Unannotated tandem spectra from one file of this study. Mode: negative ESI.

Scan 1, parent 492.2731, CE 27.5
[59.0125,4.0],
[78.9577,10.5],
[96.9589,13.2],
[195.1384,17.5],
[214.0480,4.5],
[277.2171,14.9],
[295.2278,100.0],
[296.2312,10.6],
[406.1574,3.9],
[492.2732,25.7]

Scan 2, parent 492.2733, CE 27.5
[59.0125,5.6],
[78.9577,31.5],
[96.9588,14.6],
[140.0109,9.2],
[195.1384,20.0],
[196.0372,15.8],
[277.2172,18.7],
[295.2276,100.0],
[296.2311,11.7],
[492.2729,54.4]

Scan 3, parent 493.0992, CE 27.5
[69.0333,71.0],
[96.9589,29.5],
[97.0282,73.1],
[134.0363,84.6],
[141.0183,100.0],
[185.0084,35.3],
[287.0190,20.9],
[307.1188,37.9],
[330.0372,25.5],
[493.0978,97.8]

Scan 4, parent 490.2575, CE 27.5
[59.0125,4.8],
[78.9577,12.8],
[96.9590,9.7],
[113.0961,14.6],
[214.0482,4.5],
[293.2122,100.0],
[294.2158,10.7],
[405.1501,5.3],
[426.1555,4.7],
[490.2573,17.7]

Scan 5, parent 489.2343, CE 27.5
[59.0125,100.0],
[71.0125,10.1],
[96.9588,22.2],
[101.0232,7.6],
[225.1495,6.1],
[369.1918,11.7],
[387.2025,11.8],
[403.1272,13.4],
[429.2139,8.6],
[445.1360,5.2]

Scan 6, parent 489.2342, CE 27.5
[59.0125,100.0],
[71.0124,2.4],
[85.0282,1.9],
[93.0335,1.4],
[96.9588,4.6],
[101.0232,1.5],
[113.0235,1.1],
[135.0444,1.4],
[191.0555,4.4],
[209.1185,1.2]

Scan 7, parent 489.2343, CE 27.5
[59.0125,100.0],
[69.0333,2.8],
[71.0124,3.9],
[79.9561,2.8],
[96.9589,12.5],
[101.0232,2.8],
[191.0556,5.6],
[256.9974,2.9],
[342.9991,3.5],
[403.1484,3.3]

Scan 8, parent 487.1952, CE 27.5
[59.0125,34.5],
[78.9577,21.7],
[96.9589,15.7],
[152.9949,34.4],
[209.1177,100.0],
[210.1207,8.7],
[227.1285,12.7],
[401.1433,10.4],
[455.1688,16.7],
[487.1957,70.6]

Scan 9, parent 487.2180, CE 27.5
[59.0125,100.0],
[60.0160,1.0],
[71.0125,2.2],
[73.0282,3.2],
[83.0124,1.1],
[96.9588,9.6],
[101.0232,3.9],
[205.1226,2.8],
[401.1491,8.0],
[443.1609,3.5]

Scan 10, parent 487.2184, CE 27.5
[59.0125,100.0],
[71.0125,11.9],
[73.0282,17.2],
[83.0126,6.7],
[96.9589,5.7],
[101.0232,16.4],
[113.0232,4.4],
[161.0447,4.5],
[191.0552,6.2],
[223.1335,6.4]

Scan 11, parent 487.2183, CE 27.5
[59.0125,100.0],
[71.0125,2.7],
[73.0282,2.8],
[79.9561,1.9],
[96.9589,22.8],
[101.0233,3.4],
[205.1228,2.6],
[401.1489,19.6],
[402.1519,2.0],
[443.1599,7.4]

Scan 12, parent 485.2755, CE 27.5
[59.0125,100.0],
[60.0159,1.2],
[96.9589,3.6],
[399.1692,2.8],
[441.1794,1.2]

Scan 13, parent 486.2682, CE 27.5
[88.0391,59.3],
[147.0800,2.5],
[149.0961,1.9],
[163.1115,3.6],
[187.1119,2.8],
[279.1385,1.6],
[309.2218,2.9],
[337.2170,100.0],
[338.2207,15.1],
[486.2683,12.9]

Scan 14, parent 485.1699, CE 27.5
[59.0125,14.7],
[79.9561,6.1],
[96.9589,100.0],
[103.0024,9.2],
[164.9858,3.1],
[399.1690,98.3],
[400.1717,9.3],
[441.1796,36.1],
[442.1835,4.7],
[485.1697,26.0]

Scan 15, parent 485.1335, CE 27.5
[59.0125,13.0],
[79.9561,6.6],
[96.9589,100.0],
[103.0025,8.0],
[241.0022,3.8],
[399.1329,86.1],
[400.1358,9.3],
[441.1434,32.0],
[442.1467,3.8],
[485.1319,21.5]

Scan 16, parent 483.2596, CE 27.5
[59.0125,100.0],
[71.0126,1.7],
[75.0074,1.5],
[96.9588,5.5],
[293.2136,2.4]

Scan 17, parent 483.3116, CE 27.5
[59.0123,2.7],
[61.9870,1.3],
[71.0128,1.2],
[96.9588,3.1],
[101.0233,1.0],
[247.1691,6.2],
[253.0918,1.6],
[439.3214,100.0],
[440.3247,18.9],
[483.3115,40.0]

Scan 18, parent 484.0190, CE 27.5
[59.0125,9.6],
[79.9560,20.1],
[96.9589,100.0],
[151.0031,19.0],
[178.9981,15.8],
[191.0552,10.0],
[315.0498,18.0],
[331.0447,9.9],
[399.1335,30.8],
[441.1448,14.1]

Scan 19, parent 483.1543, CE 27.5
[59.0125,14.1],
[79.9560,5.0],
[96.9589,87.2],
[103.0025,10.2],
[241.0023,4.4],
[397.1535,100.0],
[398.1573,9.9],
[439.1641,41.6],
[440.1678,4.6],
[483.1539,36.1]

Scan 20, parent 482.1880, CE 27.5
[59.0125,23.8],
[61.9870,100.0],
[69.0332,5.6],
[71.0125,9.6],
[73.0282,8.7],
[79.9562,5.5],
[96.9589,28.0],
[101.0233,10.3],
[191.0554,10.6],
[438.1517,18.1]

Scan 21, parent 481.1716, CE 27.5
[60.9918,6.0],
[67.0176,13.9],
[69.0332,5.2],
[87.0075,19.4],
[93.0333,100.0],
[111.0441,14.2],
[134.0363,17.7],
[173.0447,58.8],
[449.1453,11.7],
[481.1712,36.8]

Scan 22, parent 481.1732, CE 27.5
[85.0282,7.0],
[87.0075,2.2],
[93.0334,8.0],
[96.9589,5.4],
[173.0447,2.7],
[187.0757,2.4],
[191.0554,100.0],
[192.0588,3.6],
[257.0817,2.7],
[449.1450,7.2]

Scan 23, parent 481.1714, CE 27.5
[67.0176,14.0],
[69.0333,5.9],
[87.0075,20.2],
[93.0333,100.0],
[111.0440,13.0],
[134.0363,8.7],
[173.0446,41.4],
[178.0263,8.6],
[449.1449,25.0],
[481.1714,16.7]

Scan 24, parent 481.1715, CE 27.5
[67.0176,14.4],
[69.0333,8.2],
[87.0074,19.4],
[93.0333,100.0],
[111.0440,14.8],
[173.0447,63.2],
[178.0263,8.9],
[449.1452,48.9],
[450.1495,9.1],
[481.1706,22.5]

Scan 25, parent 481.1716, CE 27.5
[67.0176,14.6],
[69.0332,5.6],
[71.0125,5.1],
[87.0075,19.4],
[93.0333,100.0],
[111.0440,13.2],
[134.0363,20.3],
[173.0447,62.7],
[449.1450,9.4],
[481.1715,40.2]

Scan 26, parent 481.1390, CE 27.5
[79.9561,6.2],
[93.0333,4.4],
[95.9510,3.3],
[96.9589,100.0],
[180.9803,2.8],
[191.0552,2.7],
[241.0021,7.1],
[256.9968,3.9],
[449.1484,6.5],
[481.1380,70.6]

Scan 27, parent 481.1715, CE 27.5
[67.0176,8.4],
[87.0075,11.7],
[93.0333,100.0],
[111.0440,8.8],
[134.0363,10.2],
[137.0234,46.3],
[155.1068,10.4],
[173.0447,36.5],
[199.0970,14.3],
[481.1715,26.5]

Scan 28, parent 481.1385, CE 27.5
[59.0125,13.3],
[79.9561,6.1],
[96.9589,100.0],
[103.0025,8.7],
[241.0020,7.2],
[395.1379,92.5],
[396.1413,10.9],
[437.1486,40.1],
[438.1507,4.6],
[481.1385,36.9]

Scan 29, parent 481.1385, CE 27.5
[59.0125,15.1],
[79.9560,30.0],
[95.9511,11.5],
[96.9588,100.0],
[103.0025,8.5],
[395.1377,96.4],
[396.1414,9.8],
[437.1482,38.6],
[438.1508,5.8],
[481.1385,24.9]

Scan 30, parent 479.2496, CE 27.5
[59.0125,100.0],
[60.0159,1.2],
[69.0333,2.2],
[87.0439,4.2],
[96.9588,5.4],
[185.0090,1.0]

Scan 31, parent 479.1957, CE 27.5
[59.0125,3.6],
[69.0335,3.8],
[78.9578,2.5],
[79.9560,4.2],
[96.9589,100.0],
[152.9853,2.9],
[180.9799,2.7],
[185.0087,2.5],
[241.0018,8.5],
[479.1950,92.7]

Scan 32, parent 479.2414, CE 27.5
[78.9578,12.7],
[96.9589,17.1],
[110.9841,7.8],
[185.0213,7.2],
[197.1176,11.0],
[211.1334,14.1],
[293.2128,14.3],
[311.2228,100.0],
[312.2261,11.6],
[479.2423,25.4]

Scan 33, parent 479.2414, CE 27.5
[78.9577,20.0],
[96.9588,58.6],
[110.9842,11.5],
[185.0214,9.2],
[197.1172,8.1],
[211.1333,13.6],
[293.2121,13.5],
[311.2226,100.0],
[312.2260,11.5],
[479.2441,27.1]

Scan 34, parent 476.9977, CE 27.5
[79.9561,60.9],
[95.0128,12.0],
[96.9588,100.0],
[111.0076,18.3],
[123.0077,12.9],
[139.0030,13.1],
[151.0031,16.6],
[178.9975,20.1],
[289.0353,12.7],
[306.0373,12.1]

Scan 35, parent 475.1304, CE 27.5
[59.0126,6.3],
[71.0125,10.4],
[87.0438,13.2],
[89.0232,6.5],
[115.0026,22.2],
[132.9455,17.0],
[133.0133,54.1],
[133.0496,100.0],
[341.1083,19.1],
[377.0854,13.6]

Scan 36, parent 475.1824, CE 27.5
[59.0125,100.0],
[71.0125,74.6],
[85.0282,28.2],
[89.0232,42.0],
[101.0233,39.9],
[113.0234,23.0],
[149.0449,20.3],
[161.0446,25.9],
[283.1187,75.3],
[415.1596,47.2]

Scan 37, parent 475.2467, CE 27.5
[59.0124,20.7],
[78.9577,14.5],
[152.9951,9.3],
[279.2328,100.0],
[280.2360,11.9],
[475.2484,13.3]

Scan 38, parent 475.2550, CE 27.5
[59.0125,100.0],
[71.0125,27.7],
[73.0282,7.5],
[85.0282,8.8],
[89.0232,16.6],
[101.0232,18.5],
[113.0233,19.3],
[119.0339,8.0],
[415.2337,19.0],
[433.2440,15.2]

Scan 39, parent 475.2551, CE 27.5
[59.0125,100.0],
[71.0125,25.3],
[73.0282,5.9],
[85.0283,8.8],
[89.0232,13.0],
[101.0232,15.7],
[113.0233,16.0],
[161.0448,7.1],
[415.2338,12.9],
[433.2442,9.1]

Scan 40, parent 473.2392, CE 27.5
[59.0125,100.0],
[60.0159,1.1],
[96.9591,2.2],
[191.0563,1.0]

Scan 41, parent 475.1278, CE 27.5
[59.0125,8.6],
[120.9954,20.8],
[123.0077,10.6],
[138.0312,46.3],
[153.0548,100.0],
[191.0704,8.1],
[225.0585,59.9],
[313.0753,8.5],
[387.1120,11.0],
[475.1279,19.4]

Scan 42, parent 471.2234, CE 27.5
[59.0125,100.0],
[71.0126,6.4],
[73.0282,10.4],
[83.0126,3.1],
[96.9589,1.9],
[101.0232,9.4],
[113.0235,2.1],
[135.0440,2.1],
[179.0342,2.0],
[374.0612,3.8]

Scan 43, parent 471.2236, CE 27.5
[59.0125,100.0],
[60.0158,1.4],
[71.0125,1.1],
[73.0281,1.7],
[96.9589,2.0],
[101.0232,1.9]

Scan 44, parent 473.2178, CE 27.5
[59.0125,100.0],
[78.9577,1.1],
[98.1040,1.1],
[102.9083,1.0],
[222.0480,1.1],
[246.2159,1.1],
[369.2333,1.0]

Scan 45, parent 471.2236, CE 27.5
[59.0125,100.0],
[60.0158,1.3],
[71.0126,1.5],
[73.0282,2.8],
[83.0127,1.1],
[101.0234,2.8],
[113.0235,1.0],
[161.0449,1.0]

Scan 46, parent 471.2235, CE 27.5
[59.0125,100.0],
[71.0125,3.2],
[73.0283,3.2],
[83.0126,1.3],
[96.9589,7.1],
[101.0233,3.9],
[113.0233,1.3],
[191.0556,1.8],
[211.1322,1.2],
[385.1169,2.7]

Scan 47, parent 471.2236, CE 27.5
[59.0125,100.0],
[60.0159,1.2],
[71.0125,1.8],
[96.9589,7.0],
[191.0556,1.7],
[223.0968,1.8],
[267.1600,3.7],
[324.0269,2.7],
[374.0601,1.8],
[385.1194,1.9]

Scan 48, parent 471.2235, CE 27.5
[59.0125,100.0],
[71.0126,5.1],
[73.0283,9.6],
[83.0126,3.2],
[96.9588,2.5],
[101.0232,8.3],
[113.0233,2.0],
[135.0443,2.2],
[179.0341,2.2],
[207.1386,2.3]

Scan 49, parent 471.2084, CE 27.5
[59.0125,83.2],
[71.0125,46.3],
[85.0282,19.7],
[89.0233,31.6],
[96.9589,67.0],
[101.0233,37.5],
[113.0233,17.7],
[131.0341,16.1],
[279.1449,30.7],
[411.1868,100.0]

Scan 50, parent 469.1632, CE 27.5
[59.0125,6.9],
[71.0126,11.1],
[87.0075,17.4],
[115.0026,36.7],
[116.0058,1.3],
[127.0025,1.1],
[175.0240,100.0],
[176.0278,3.9],
[269.0721,1.2],
[309.1017,2.8]

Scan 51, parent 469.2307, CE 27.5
[59.0126,35.2],
[71.0125,25.6],
[87.0076,24.9],
[93.0334,100.0],
[94.0368,33.2],
[96.9589,22.3],
[173.0449,38.7],
[191.0556,24.9],
[409.2079,55.3],
[451.1512,49.3]

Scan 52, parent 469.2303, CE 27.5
[59.0125,30.0],
[71.0126,21.3],
[87.0075,24.4],
[93.0334,100.0],
[94.0368,35.8],
[173.0446,44.3],
[174.0482,25.3],
[191.0555,18.5],
[409.2076,39.7],
[451.1511,52.9]

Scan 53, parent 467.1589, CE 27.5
[79.9560,2.5],
[96.9588,100.0],
[191.0552,4.1],
[467.1589,35.8]

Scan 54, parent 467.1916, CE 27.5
[59.0125,100.0],
[67.0176,13.6],
[71.0125,19.7],
[87.0075,17.6],
[93.0333,81.4],
[111.0440,11.1],
[161.0446,12.0],
[173.0447,43.6],
[191.0553,17.9],
[449.1450,33.7]

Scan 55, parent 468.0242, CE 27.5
[87.0076,23.1],
[93.0333,100.0],
[94.0367,14.5],
[96.9589,35.3],
[134.0363,14.6],
[173.0448,70.5],
[191.0553,20.7],
[356.0413,19.4],
[370.0551,14.2],
[388.0675,34.6]

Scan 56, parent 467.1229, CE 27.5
[59.0125,13.5],
[79.9560,6.6],
[96.9589,100.0],
[103.0026,7.3],
[241.0022,3.6],
[381.1222,86.9],
[382.1252,7.5],
[423.1328,34.2],
[424.1356,3.6],
[467.1210,15.6]

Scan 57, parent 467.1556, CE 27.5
[67.0176,15.0],
[87.0075,20.5],
[93.0333,100.0],
[96.9589,17.8],
[111.0440,14.0],
[134.0364,17.5],
[173.0447,66.2],
[191.0553,24.0],
[449.1447,18.4],
[467.1553,66.6]

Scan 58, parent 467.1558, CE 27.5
[67.0176,15.6],
[87.0075,21.3],
[93.0334,100.0],
[111.0441,16.4],
[134.0363,11.7],
[135.0444,8.5],
[173.0447,57.0],
[191.0554,23.7],
[449.1450,40.1],
[467.1557,32.8]

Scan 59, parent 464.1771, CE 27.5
[59.0125,17.4],
[61.9870,100.0],
[69.0332,13.6],
[78.9578,19.6],
[93.0336,5.7],
[96.9588,26.4],
[101.0233,4.5],
[191.0557,18.8],
[241.0023,11.6],
[242.0052,5.3]

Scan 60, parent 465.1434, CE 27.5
[59.0126,1.2],
[71.0125,0.9],
[79.9561,2.8],
[80.9639,1.0],
[96.9589,75.0],
[101.0233,1.5],
[152.9855,1.1],
[180.9808,2.5],
[241.0020,5.8],
[465.1433,100.0]

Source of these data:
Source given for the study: Oenanthe javanica
Acquired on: Q Exactive
Project: Reference metabolome of Oenanthe javanica, several tissues, redundant spectra removed
